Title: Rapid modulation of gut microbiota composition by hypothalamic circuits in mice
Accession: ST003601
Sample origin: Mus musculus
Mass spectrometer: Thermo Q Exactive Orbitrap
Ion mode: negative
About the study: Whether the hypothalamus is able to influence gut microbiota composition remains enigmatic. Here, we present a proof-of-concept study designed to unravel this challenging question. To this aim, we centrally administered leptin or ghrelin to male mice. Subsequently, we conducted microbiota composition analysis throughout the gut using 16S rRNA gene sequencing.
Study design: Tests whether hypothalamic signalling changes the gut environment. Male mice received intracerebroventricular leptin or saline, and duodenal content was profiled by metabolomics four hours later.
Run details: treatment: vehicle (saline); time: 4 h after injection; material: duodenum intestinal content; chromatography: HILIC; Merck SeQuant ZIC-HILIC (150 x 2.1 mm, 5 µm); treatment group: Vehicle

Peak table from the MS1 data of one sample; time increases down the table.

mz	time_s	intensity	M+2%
509.2754	175	1.5e5	-
210.0568	175	1.5e5	-
166.0477	175	1.5e5	-
401.1818	175	1.5e5	-
429.2134	175	1.5e5	-
336.1489	175	1.4e5	-
268.9972	175	1.1e5	-
542.2785	175	1.0e5	-
348.0469	175	7.9e4	-
146.0294	175	5.3e4	-
426.2358	175	4.5e4	-
126.9304	175	4.4e4	-
229.0868	175	3.1e4	-
136.9716	175	2.9e4	-
278.1066	179	5.2e5	-
159.0310	179	4.6e5	-
182.9829	179	4.1e5	-
405.2132	179	1.9e5	-
294.0942	179	1.5e5	-
146.0471	179	1.4e5	-
273.1089	179	1.1e5	-
126.0322	179	6.4e4	-
140.0114	179	6.0e4	-
390.1232	179	5.6e4	-
187.1094	179	3.5e4	-
245.0126	182	2.5e5	-
193.0361	182	2.5e5	-
133.9930	182	1.1e5	-
441.1766	182	8.6e4	-
556.2959	182	7.1e4	-
755.5271	182	7.0e4	-
182.9245	182	5.6e4	-
125.0368	182	4.0e4	-
91.0180	182	3.1e4	-
333.9584	185	5.7e5	-
343.0819	185	4.2e5	-
197.9906	185	1.2e5	-
303.0027	189	2.1e5	-
110.9729	189	1.9e5	-
433.2078	189	8.0e4	-
112.9815	195	6.0e5	-
111.9764	195	5.9e5	-
79.9573	195	4.3e5	-
224.8038	195	4.2e5	-
624.2537	195	3.5e5	-
95.9529	195	1.9e5	-
80.9655	195	1.3e5	-
91.9906	195	1.3e5	-
399.2755	195	9.0e4	-
295.2281	195	3.9e4	-
194.1042	195	3.6e4	-
246.9918	198	6.5e5	-
261.0071	198	5.5e5	-
128.3213	198	4.4e5	-
226.8016	198	3.6e5	-
296.9815	198	2.8e5	-
508.3281	198	2.6e5	-
511.9639	198	2.1e5	-
79.9549	198	1.5e5	-
543.2622	198	1.1e5	-
271.9027	198	9.6e4	-
79.9536	198	6.9e4	-
174.0240	198	6.7e4	-
163.9094	198	6.4e4	-
158.9921	198	6.3e4	-
320.1173	201	7.8e5	-
527.2669	201	5.8e5	-
378.1594	201	5.4e5	-
154.9997	201	4.7e5	-
531.2976	201	4.5e5	-
494.2579	201	3.9e5	-
255.9923	201	3.3e5	-
124.5755	201	3.2e5	-
194.0464	201	3.1e5	-
134.8959	201	3.0e5	-
245.9842	201	3.0e5	-
275.0229	201	2.6e5	-
133.0155	201	2.3e5	-
308.1174	201	1.9e5	-
155.8754	201	1.5e5	-
334.1333	201	1.4e5	-
529.2829	201	1.3e5	-
445.2092	201	1.3e5	-
122.9771	201	1.2e5	-
364.1801	201	1.1e5	-
555.3014	201	1.1e5	-
139.0049	201	9.8e4	-
294.1017	201	9.3e4	-
360.1495	201	7.4e4	-
136.8928	201	7.1e4	-
142.9250	201	5.3e4	-
310.9317	201	4.9e4	-
162.0320	201	4.5e4	-
199.0731	205	5.8e5	-
365.0704	205	4.5e5	-
375.1664	205	3.1e5	-
214.0186	205	2.6e5	-
137.9680	205	1.7e5	-
510.2892	205	1.5e5	-
554.3155	205	1.2e5	-
159.0310	205	1.1e5	-
126.0210	205	9.9e4	-
100.0049	205	8.4e4	-
226.9969	208	7.1e5	-
144.0678	208	4.3e5	-
685.3406	208	4.0e5	-
251.0522	208	3.5e5	-
695.4686	208	3.3e5	-
467.1922	208	3.2e5	-
723.4987	208	2.3e5	25
238.0216	208	2.3e5	-
170.0470	208	2.0e5	-
196.0081	208	1.7e5	-
243.0092	208	6.0e4	-
208.9862	208	3.6e4	-
85.0048	208	3.1e4	-
218.0132	211	2.4e5	-
83.0255	211	1.6e5	-
182.0235	211	1.3e5	-
224.0337	211	1.0e5	-
74.0249	211	9.6e4	-
161.0109	211	5.8e4	-
221.0126	211	5.8e4	-
166.0520	211	5.0e4	-
128.0189	211	5.0e4	-
80.9656	211	4.4e4	-
187.0986	211	3.4e4	-
183.0502	211	3.1e4	-
116.0084	211	2.8e4	-
209.0422	215	5.4e5	-
131.0361	215	2.8e5	-
239.0775	215	2.4e5	-
164.9873	215	2.1e5	-
116.0366	215	2.0e5	-
697.4836	215	1.5e5	-
113.0257	215	1.4e5	-
218.9974	215	8.4e4	-
247.0631	215	7.3e4	-
101.0255	215	6.7e4	-
183.0340	215	6.6e4	-
701.5070	215	6.5e4	-
263.0382	215	6.3e4	-
138.0321	215	6.1e4	-
251.0409	215	6.0e4	-
393.1954	215	5.7e4	-
85.0299	215	4.9e4	-
136.0528	215	4.3e4	-
137.0255	215	2.9e4	-
498.3056	218	4.0e5	-
296.0811	218	1.4e5	-
850.3690	218	1.3e5	-
89.0222	218	8.4e4	-
690.3194	218	7.4e4	-
117.0571	218	6.1e4	-
210.0264	218	6.0e4	-
126.0321	218	5.0e4	-
153.0317	218	4.2e4	-
139.0160	218	3.2e4	-
336.1125	218	2.8e4	-
148.0251	221	3.2e5	-
330.0241	221	3.0e5	-
192.0344	221	2.1e5	-
414.0650	221	1.5e5	-
485.1654	221	6.7e4	-
329.1466	221	5.2e4	-
69.0094	221	3.7e4	-
146.0372	221	3.3e4	-
163.0621	221	3.3e4	-
122.0261	221	3.3e4	-
134.8663	224	7.1e5	-
150.0363	224	6.2e5	-
232.0652	224	4.6e5	-
131.0475	224	3.3e5	-
265.0675	224	3.2e5	-
136.8644	224	3.0e5	-
245.9842	224	2.7e5	-
280.0784	224	2.0e5	-
268.0307	224	1.9e5	-
217.0834	224	1.3e5	-
286.0414	224	1.1e5	-
236.0052	224	9.7e4	-
107.9950	224	8.8e4	-
229.0098	224	8.2e4	-
492.2265	224	6.2e4	-
62.9853	224	5.7e4	-
332.1287	224	5.2e4	-
717.4734	224	4.8e4	-
151.9999	224	4.5e4	-
177.0415	224	4.2e4	-
136.0164	224	3.7e4	-
88.0045	224	3.0e4	-
671.4661	228	5.5e5	11
699.4992	228	3.7e5	-
367.0932	228	3.2e5	-
444.2096	228	1.4e5	-
63.9925	228	8.5e4	-
61.9863	228	7.8e4	-
398.1303	228	7.4e4	-
335.1350	228	6.7e4	-
734.4623	228	6.1e4	-
762.4949	228	5.7e4	-
138.8614	228	5.3e4	-
314.1722	228	4.0e4	-
221.0305	228	4.0e4	-
109.0420	228	3.8e4	-
313.2386	228	3.8e4	-
181.9959	228	3.8e4	-
691.3216	228	3.6e4	-
156.0676	228	2.8e4	-
164.0478	228	2.6e4	-
304.0972	231	4.0e5	-
514.2842	231	3.6e5	-
283.0822	231	2.4e5	-
378.1595	231	1.9e5	-
333.0286	231	1.5e5	-
340.0739	231	1.0e5	-
128.9843	231	7.8e4	-
403.1608	231	7.2e4	-
803.3958	231	6.6e4	-
110.0009	231	6.3e4	-
198.0419	231	2.9e4	-
403.3060	231	2.7e4	-
498.3496	234	1.0e5	-
393.0651	234	9.8e4	-
327.2329	234	4.9e4	-
497.9958	234	4.9e4	-
532.3011	234	4.0e4	-
182.9781	237	1.3e5	-
392.1753	237	4.5e4	-
311.1685	237	2.7e4	-
498.2594	241	4.1e5	-
124.5756	241	2.7e5	-
543.2782	241	1.4e5	-
306.1015	241	1.3e5	-
349.1505	241	7.7e4	-
498.5895	241	6.4e4	-
182.9726	241	3.9e4	-
70.9484	241	3.2e4	-
79.9564	241	3.1e4	-
141.0319	241	2.8e4	-
149.9893	241	2.4e4	-
498.3276	244	5.2e5	-
498.3195	244	5.1e5	-
328.1515	244	3.6e5	-
499.3081	244	3.4e5	-
258.9914	244	2.6e5	-
827.4501	244	2.5e5	-
364.1282	244	2.4e5	-
391.1473	244	7.5e4	-
366.1255	244	6.9e4	-
507.2228	244	5.7e4	-
397.0963	244	5.2e4	-
277.5072	244	4.6e4	-
313.0863	244	4.3e4	-
190.0549	244	2.7e4	-
479.1491	247	4.3e5	-
176.0572	247	1.1e5	-
497.9850	247	3.6e4	-
304.2363	247	2.6e4	-
194.9975	251	1.5e5	-
137.0003	251	3.2e4	-
68.9955	254	7.3e5	-
494.3123	254	2.4e5	-
209.0672	254	1.3e5	-
90.9804	254	1.2e5	-
310.1772	254	4.4e4	-
79.9558	254	3.2e4	-
484.2736	257	2.1e5	-
394.1545	257	1.3e5	-
173.0575	257	8.5e4	-
329.0306	257	8.0e4	-
259.0932	257	7.8e4	-
196.9765	257	3.1e4	-
182.9817	260	3.4e5	-
512.2292	260	2.9e5	-
217.0834	260	2.6e5	-
716.3816	260	9.6e4	-
91.9907	260	9.0e4	-
182.9215	260	4.4e4	-
271.9029	260	4.1e4	-
770.5094	260	3.7e4	-
128.0705	264	2.2e5	-
226.0031	264	1.1e5	-
730.3605	264	8.3e4	-
303.0179	264	7.8e4	-
334.0968	264	7.1e4	-
128.3212	264	6.1e4	-
266.0890	264	4.3e4	-
244.9855	264	4.0e4	-
206.0462	264	3.0e4	-
79.9562	264	2.9e4	-
142.9250	264	2.8e4	-
86.0000	267	6.2e5	-
103.0047	267	2.3e5	-
163.0081	267	1.6e5	-
527.2673	267	6.3e4	-
512.2071	267	5.1e4	-
135.0516	267	3.0e4	-
545.2776	270	8.1e4	-
79.9565	270	4.0e4	-
406.1912	270	3.7e4	-
556.3327	273	4.1e5	-
528.2626	273	3.6e5	-
256.9775	273	2.5e5	-
510.2529	273	2.3e5	-
251.0593	273	1.4e5	-
769.5055	273	1.2e5	-
531.2989	273	1.0e5	-
329.1032	273	9.1e4	-
392.1389	273	7.9e4	-
218.0672	273	7.1e4	-
189.0415	273	7.0e4	-
281.9911	273	6.2e4	-
371.1940	273	6.1e4	-
316.9971	273	4.1e4	-
526.2470	273	4.0e4	-
376.1439	273	3.1e4	-
773.5367	277	6.5e5	-
279.9953	277	6.5e5	-
171.0089	277	5.7e5	-
182.9827	277	3.3e5	-
288.1200	277	1.7e5	-
337.0389	277	1.7e5	-
771.5206	277	1.5e5	-
270.1454	277	1.2e5	-
156.0314	277	7.8e4	-
241.0473	277	7.7e4	-
181.0188	277	3.8e4	-
453.3054	277	3.3e4	-
131.0361	280	6.5e5	-
180.9822	280	3.7e5	-
775.5513	280	3.5e5	-
296.0809	280	3.3e5	-
113.0258	280	2.8e5	-
263.0383	280	1.5e5	-
148.0251	280	1.3e5	-
385.2092	280	1.0e5	-
761.5367	280	8.9e4	-
165.0315	280	8.3e4	-
499.2730	280	6.3e4	-
191.0026	280	5.4e4	-
193.0363	280	4.4e4	-
327.2333	280	4.0e4	-
387.1299	280	4.0e4	-
255.0722	283	5.0e5	-
119.0362	283	4.0e5	-
239.0775	283	3.6e5	-
71.0139	283	3.3e5	-
182.9980	283	2.9e5	-
533.1655	283	2.5e5	-
150.0363	283	2.5e5	-
229.0063	283	2.0e5	-
276.9888	283	1.8e5	-
350.1280	283	1.7e5	-
130.9312	283	1.5e5	-
101.0255	283	1.5e5	-
278.9856	283	1.2e5	-
308.0812	283	1.0e5	-
256.9857	283	9.9e4	-
116.9084	283	9.1e4	-
112.9912	283	7.2e4	-
166.0519	283	7.1e4	-
192.0344	283	7.1e4	-
145.0630	283	6.4e4	-
160.8981	283	6.0e4	-
69.0095	283	6.0e4	-
126.9063	283	5.3e4	-
162.8951	283	4.9e4	-
137.0256	283	4.3e4	-
63.9925	283	3.8e4	-
543.2621	283	3.2e4	-
83.0603	283	2.5e4	-
182.0467	286	1.4e5	-
166.0156	286	9.4e4	-
529.2652	286	9.1e4	-
84.0096	286	8.9e4	-
138.0320	286	7.2e4	-
132.0315	286	6.7e4	-
265.0825	286	6.6e4	-
133.0519	286	4.7e4	-
721.5048	286	4.3e4	-
205.0722	286	4.1e4	-
115.9220	286	3.8e4	-
127.0526	286	3.3e4	-
291.0833	290	4.9e5	-
250.0681	290	3.3e5	-
281.0547	290	2.3e5	-
245.0779	290	2.0e5	-
223.0502	290	1.9e5	-
167.0571	290	1.1e5	-
211.0468	290	1.1e5	-
308.0732	290	1.1e5	-
100.0049	290	9.1e4	-
72.9932	290	8.6e4	-
417.1995	290	8.5e4	-
674.3543	290	8.3e4	-
118.9054	290	7.9e4	-
138.0209	290	7.8e4	-
126.0209	290	7.7e4	-
329.0819	290	7.5e4	-
